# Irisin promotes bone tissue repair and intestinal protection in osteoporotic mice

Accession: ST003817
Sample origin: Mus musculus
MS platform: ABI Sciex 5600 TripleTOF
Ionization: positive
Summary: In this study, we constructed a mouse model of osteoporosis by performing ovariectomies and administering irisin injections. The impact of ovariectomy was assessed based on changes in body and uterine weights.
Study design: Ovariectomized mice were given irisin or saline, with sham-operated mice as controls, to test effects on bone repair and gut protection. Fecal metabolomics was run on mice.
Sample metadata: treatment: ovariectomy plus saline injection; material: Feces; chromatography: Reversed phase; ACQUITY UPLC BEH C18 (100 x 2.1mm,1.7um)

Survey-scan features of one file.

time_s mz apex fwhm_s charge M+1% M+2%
122 298.1769 2.3e6 15 - - -
122 206.1179 2.0e6 5 - - -
122 381.1878 1.7e6 9 - - -
122 268.1375 1.7e6 5 - - -
122 291.1347 1.6e6 7 - - -
122 385.2088 1.6e6 6 - - -
122 271.1657 1.5e6 32 - - -
122 330.2141 1.5e6 5 - - -
122 192.1184 1.3e6 9 - - -
122 218.0930 1.1e6 7 - - -
122 239.1870 6.5e6 5 1 11 -
122 158.0815 3.9e6 10 - - -
122 252.1235 2.1e6 8 - - -
123 234.1345 2.1e6 9 - - -
123 259.1659 1.2e6 7 - - -
124 170.1291 4.4e6 5 - - -
124 360.2135 2.5e6 11 - - -
124 304.1664 2.0e6 6 - - -
124 319.1410 2.0e6 4 - - -
124 293.1614 1.8e6 6 - - -
124 186.1857 1.4e6 5 - - -
124 235.1082 1.4e6 20 - - -
124 315.1670 1.3e6 5 - - -
124 304.1511 1.2e6 13 - - -
124 207.1132 1.1e6 35 - - -
124 228.0695 1.1e6 5 - - -
124 274.0928 9.9e5 18 - - -
124 206.0452 3.2e6 7 - - -
124 154.0978 1.9e6 5 - - -
124 293.1865 1.7e6 11 - - -
124 202.1441 1.5e6 13 - - -
124 183.1496 1.1e6 9 - - -
125 237.1239 3.7e6 9 - - -
125 175.1233 3.3e6 7 - - -
125 255.1345 2.8e6 25 - - -
125 312.2038 2.6e6 5 - - -
125 281.1001 1.9e6 5 - - -
125 155.0705 1.7e6 7 - - -
125 304.1775 1.6e6 5 - - -
125 173.0813 1.1e6 5 - - -
125 238.0943 1.1e6 3 - - -
125 221.1289 9.7e5 14 - - -
126 186.0765 7.8e6 9 1 9 -
126 140.0708 6.4e6 8 - - -
126 485.3595 4.3e6 5 1 31 -
126 333.1780 3.7e6 5 - - -
126 186.1129 3.6e6 5 - - -
126 270.1343 1.5e6 7 - - -
126 298.1406 1.3e6 11 - - -
126 306.1667 4.4e6 4 - - -
126 390.1783 3.9e6 3 - - -
126 151.1232 3.0e6 6 - - -
126 221.0926 2.7e6 6 - - -
126 264.1020 1.9e6 5 - - -
126 196.1449 1.4e6 5 - - -
126 226.0716 1.2e6 11 - - -
126 336.1927 1.1e6 11 - - -
126 193.1456 1.1e6 3 - - -
127 274.2020 6.0e6 4 - - -
127 208.0609 5.9e6 8 - - -
127 160.1335 5.5e6 13 - - -
127 258.1708 4.0e6 4 - - -
127 216.0872 2.6e6 9 - - -
127 244.0822 2.5e6 7 - - -
127 357.2139 1.6e6 17 - - -
127 208.1337 1.3e6 7 - - -
127 255.1065 1.2e6 7 - - -
127 253.1439 1.2e6 8 - - -
127 383.2298 1.2e6 6 - - -
127 276.1563 1.1e6 9 - - -
127 235.1330 1.1e6 6 - - -
127 230.1755 9.8e5 3 - - -
128 187.1445 4.4e6 5 - - -
128 165.1390 3.1e6 11 - - -
128 247.1443 2.9e6 4 2 28 -
128 139.0868 2.9e6 7 - - -
128 250.1920 2.8e6 5 - - -
128 167.0455 2.7e6 7 - - -
128 277.1766 1.9e6 5 - - -
128 130.1229 1.4e6 6 - - -
128 401.2039 1.4e6 9 - - -
128 214.1190 1.0e6 12 - - -
128 363.1925 9.7e5 5 - - -
128 221.1703 6.3e6 4 2 29 -
128 230.1029 3.4e6 7 - - -
128 238.1557 2.4e6 5 - - -
128 267.1710 1.7e6 11 - - -
128 493.2820 1.5e6 4 - - -
128 139.1231 1.3e6 12 - - -
128 229.0715 1.1e6 9 - - -
129 168.0659 9.2e6 6 1 7 -
129 247.1295 7.5e6 9 1 11 -
129 235.6586 6.7e6 6 2 19 -
129 393.2241 4.6e6 18 1 20 -
129 346.2234 4.1e6 5 - - -
129 368.2655 3.6e6 5 - - -
129 141.1388 2.2e6 7 - - -
129 291.0982 1.6e6 5 - - -
129 233.1290 1.4e6 7 - - -
129 176.1075 1.2e6 5 - - -
130 254.1031 9.7e6 8 - - -
130 194.1180 3.2e6 9 - - -
130 314.2082 2.5e6 15 - - -
130 259.1447 2.4e6 5 - - -
130 122.0968 1.7e6 5 - - -
130 161.0924 1.3e6 6 - - -
130 182.0500 1.0e6 3 - - -
130 298.0977 4.9e6 5 - - -
130 195.1609 3.5e6 5 - - -
130 134.6048 3.0e6 6 - - -
130 210.6343 2.7e6 4 - - -
130 105.0703 2.5e6 7 - - -
130 192.0695 2.0e6 5 - - -
130 280.1301 1.7e6 9 - - -
130 246.0802 1.6e6 5 - - -
130 157.6076 1.6e6 7 - - -
130 261.1323 1.2e6 9 - - -
130 130.5260 1.0e6 5 - - -
131 148.0607 6.5e6 3 - - -
131 239.1495 3.9e6 14 1 16 -
131 253.1189 3.9e6 9 - - -
131 245.1503 2.9e6 8 - - -
131 104.1075 2.7e6 3 - - -
131 280.1405 2.4e6 4 - - -
131 345.1314 1.8e6 5 - - -
131 327.1923 1.5e6 22 - - -
131 316.6853 1.3e6 5 - - -
131 244.1299 1.3e6 18 - - -
131 120.0658 1.2e6 19 - - -
131 336.1563 1.2e6 19 - - -
131 353.0884 1.1e6 4 - - -
131 325.1516 1.0e6 8 - - -
131 294.1456 1.0e6 6 - - -
131 322.1768 1.0e6 40 - - -
131 277.1060 9.8e5 5 - - -
131 142.0340 9.8e5 5 - - -
132 183.1132 7.4e6 7 1 8 -
132 270.1932 6.0e6 12 - - -
132 218.1029 5.4e6 7 - - -
132 289.1555 3.6e6 6 1 25 -
132 235.1860 2.2e6 5 - - -
132 162.1280 2.1e6 11 - - -
132 246.6450 1.5e6 4 - - -
132 191.1070 1.4e6 8 - - -
132 234.0880 1.2e6 5 - - -
132 229.6584 1.2e6 5 - - -
132 360.2027 2.3e6 5 - - -
132 191.1546 1.7e6 5 - - -
132 247.1082 1.5e6 6 - - -
132 193.0975 1.2e6 9 - - -
132 277.1905 1.1e6 5 - - -
132 308.1714 9.8e5 7 - - -
133 296.1612 1.0e7 4 1 15 -
133 256.8510 8.0e6 4 3 47 -
133 146.1178 7.1e6 7 - - -
133 279.2074 4.2e6 5 1 18 -
133 314.1718 2.4e6 6 - - -
133 351.2286 2.4e6 4 - - -
133 326.0384 2.3e6 3 - - -
133 275.1609 2.2e6 11 - - -
133 384.7730 1.6e6 3 - - -
133 265.1968 1.4e6 5 - - -
133 262.1655 1.2e6 9 - - -
133 285.1565 1.1e6 11 - - -
133 334.1981 1.1e6 3 - - -
134 248.1400 9.6e6 5 1 14 -
134 223.1082 9.0e6 5 1 11 -
134 276.0695 5.9e6 5 - - -
134 206.0451 4.9e6 5 - - -
134 294.1344 4.8e6 7 1 16 -
134 148.0976 3.5e6 5 - - -
134 177.1389 3.0e6 7 - - -
134 223.1446 2.9e6 18 - - -
134 237.1603 2.8e6 9 - - -
134 255.0982 2.8e6 7 - - -
134 291.1558 2.0e6 15 - - -
134 245.1137 1.4e6 5 - - -
134 301.1515 1.1e6 7 - - -
134 362.2089 1.1e6 11 - - -
134 362.1563 9.9e5 9 - - -
134 386.2293 9.5e6 4 1 17 -
134 115.0757 3.7e6 9 - - -
134 187.1081 3.1e6 5 - - -
134 331.2237 2.4e6 4 - - -
134 209.1653 2.0e6 11 - - -
134 342.1460 1.9e6 5 - - -
134 361.2342 1.7e6 4 - - -
134 303.2285 1.3e6 5 - - -
134 361.1977 1.2e6 22 - - -
134 204.0658 9.8e5 3 - - -
134 363.2133 9.7e5 18 - - -
135 305.1716 5.3e6 7 - - -
135 267.1346 4.5e6 6 - - -
135 175.0869 3.1e6 5 - - -
135 118.0655 3.0e6 6 - - -
135 204.1599 2.4e6 4 - - -
135 159.0919 2.1e6 5 - - -
135 242.1755 1.6e6 3 - - -
135 235.1446 1.6e6 18 - - -
135 315.1921 1.5e6 9 - - -
